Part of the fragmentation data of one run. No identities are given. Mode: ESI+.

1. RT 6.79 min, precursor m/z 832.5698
strong (>30%): 299.2581 437.1925 440.2768
medium (5-30%): 300.2621 438.1948 441.2768
weak (<5%): 268.2655 357.2840 443.3184

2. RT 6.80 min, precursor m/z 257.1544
strong (>30%): 225.1333 233.1322 234.1387
medium (5-30%): 135.1145 177.0852 207.1223 217.0737 224.1239 243.1435 246.1284

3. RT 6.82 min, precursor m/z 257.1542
strong (>30%): 225.1319 233.1313 234.1402 243.1455 246.1484
medium (5-30%): 177.0875 191.0843 216.1259 224.1358 255.1517

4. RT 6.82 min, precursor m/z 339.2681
strong (>30%): 339.2651
medium (5-30%): 131.0853 159.1143 165.0170 227.1779 241.1968 308.1801 321.2513 337.2264 337.2498

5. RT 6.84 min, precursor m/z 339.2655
strong (>30%): 337.2348 339.2605
medium (5-30%): 159.1183 246.1328 273.7036 280.2650 298.2706 301.9509 321.2588 322.2670

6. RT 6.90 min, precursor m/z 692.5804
strong (>30%): 282.2797 300.2893
medium (5-30%): 252.2676 283.2801 301.2914 357.2797
weak (<5%): 264.2689 284.2848

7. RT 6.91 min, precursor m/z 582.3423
strong (>30%): 146.0604 192.0659 355.2618
medium (5-30%): 147.0625 174.0567 193.0674 356.2654 373.2741 582.3378
weak (<5%): 564.3268

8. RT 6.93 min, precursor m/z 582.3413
strong (>30%): 146.0611 174.0554 192.0646 355.2637
medium (5-30%): 147.0639 193.0690 299.2569 356.2662 373.2803 582.3409

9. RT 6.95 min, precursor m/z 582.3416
strong (>30%): 146.0606 192.0654 355.2637
medium (5-30%): 174.0554 193.0690 356.2657 373.2778 546.3181 564.3298
weak (<5%): 128.0491

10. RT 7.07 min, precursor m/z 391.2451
strong (>30%): 391.2441
medium (5-30%): 347.2054 389.2376 389.3181
weak (<5%): 167.0732 219.9178 280.1195 349.9375 354.2757 389.1904

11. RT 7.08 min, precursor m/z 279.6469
strong (>30%): 104.1074 133.0975 172.9503 184.0733 190.9619 228.9785 240.0995 249.1233 258.1317 269.7222

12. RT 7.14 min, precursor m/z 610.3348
strong (>30%): 337.2720 556.3016 608.3159 610.3355
medium (5-30%): 158.0791 175.1511 202.0295 294.0774 478.2826 607.4383

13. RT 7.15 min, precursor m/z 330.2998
strong (>30%): 298.1773 330.2970
medium (5-30%): 97.0994 123.1178 243.1510 257.1590 298.6741 299.6870 300.2912 307.6799

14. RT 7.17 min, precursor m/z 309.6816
strong (>30%): 248.1414 288.6820 296.1747 298.1759 298.6779 299.6860 307.1816
medium (5-30%): 181.0741 287.1666 293.2087

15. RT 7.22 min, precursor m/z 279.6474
strong (>30%): 81.0685 104.1079 112.9918 136.9277 184.0727 240.1019
medium (5-30%): 124.9983 130.9985 198.9685 216.9779

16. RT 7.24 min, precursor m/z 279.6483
strong (>30%): 104.1056 109.1012 112.9917 118.9210 136.9309 162.9519 181.0182 184.0747 240.1013 271.1390

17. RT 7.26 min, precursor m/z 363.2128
strong (>30%): 361.2320 363.2137
medium (5-30%): 81.0687 97.0640 149.0244 361.1895
weak (<5%): 81.0330 123.1147 137.0478 149.1156

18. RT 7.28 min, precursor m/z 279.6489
strong (>30%): 83.0895 95.0879 104.1059 121.1021 184.0774 192.9616 198.9704 224.1269 228.9805 271.1313

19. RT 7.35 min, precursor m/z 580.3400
strong (>30%): 179.0483 580.3390
medium (5-30%): 81.0684 145.0590 158.0819 184.0728 308.0885 313.2718 531.2960 578.4370

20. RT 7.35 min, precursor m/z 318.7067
strong (>30%): 295.6873 299.2624 304.6975 307.1982 307.6978 316.2001
medium (5-30%): 161.1316 243.2424 295.1787 306.1935

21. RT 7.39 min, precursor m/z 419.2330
strong (>30%): 386.1958 419.2310
medium (5-30%): 95.0862 283.2727 313.2548 334.0399 399.3240 401.2222 402.2263 417.2700

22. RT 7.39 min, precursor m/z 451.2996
strong (>30%): 313.2739
medium (5-30%): 162.0233 179.0492 282.2806 314.2795 436.2826 451.3057
weak (<5%): 417.3227 449.3638

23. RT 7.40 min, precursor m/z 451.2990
strong (>30%): 313.2742
medium (5-30%): 282.2799 314.2769 393.2420 436.2831
weak (<5%): 216.0635

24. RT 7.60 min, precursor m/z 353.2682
strong (>30%): 123.0472 245.2227 333.2468 351.2463 351.2888 353.2706
medium (5-30%): 121.1061 135.1181 261.2321 263.2375

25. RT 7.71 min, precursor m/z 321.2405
strong (>30%): 321.2422
medium (5-30%): 151.1106 160.0387 262.2589 301.2172 305.2917 319.2288
weak (<5%): 118.0133 291.1469 310.6783

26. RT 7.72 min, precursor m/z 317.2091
strong (>30%): 317.2056
medium (5-30%): 83.0847 135.1182 199.1462 233.0442 237.0434 315.3103
weak (<5%): 167.0199 263.2347 267.1357

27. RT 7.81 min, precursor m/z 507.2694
strong (>30%): 507.2693
medium (5-30%): 176.9898 184.0723 195.0026 313.2750 504.3330 505.3478
weak (<5%): 433.2379 504.2784 505.2887

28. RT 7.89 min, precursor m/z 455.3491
strong (>30%): 453.3176
medium (5-30%): 133.1006 215.1766 261.1818 301.2206 409.3438 437.3353 441.3293 455.3539
weak (<5%): 115.0365

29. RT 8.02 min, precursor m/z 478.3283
strong (>30%): 478.3281
medium (5-30%): 104.1067 165.0890 235.1633 339.2874 439.3259 451.2709 467.2918 475.3559 476.3940

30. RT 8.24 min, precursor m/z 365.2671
strong (>30%): 365.2636
medium (5-30%): 123.0416 149.1090 345.2773 345.3267 346.3222 363.2465 363.2908 363.3378
weak (<5%): 250.1232

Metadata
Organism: Mus musculus
Instrument: maXis
Preparation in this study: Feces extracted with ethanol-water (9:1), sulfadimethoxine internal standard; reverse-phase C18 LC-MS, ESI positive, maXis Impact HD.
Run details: method: reverse phase C18, ESI positive, maXis Impact HD; antibiotics: none; treatment: normal chow diet; time: 4 months; health: no IgA; material: feces; strain: FVB; extract: ethanol-water (9:1)
Study: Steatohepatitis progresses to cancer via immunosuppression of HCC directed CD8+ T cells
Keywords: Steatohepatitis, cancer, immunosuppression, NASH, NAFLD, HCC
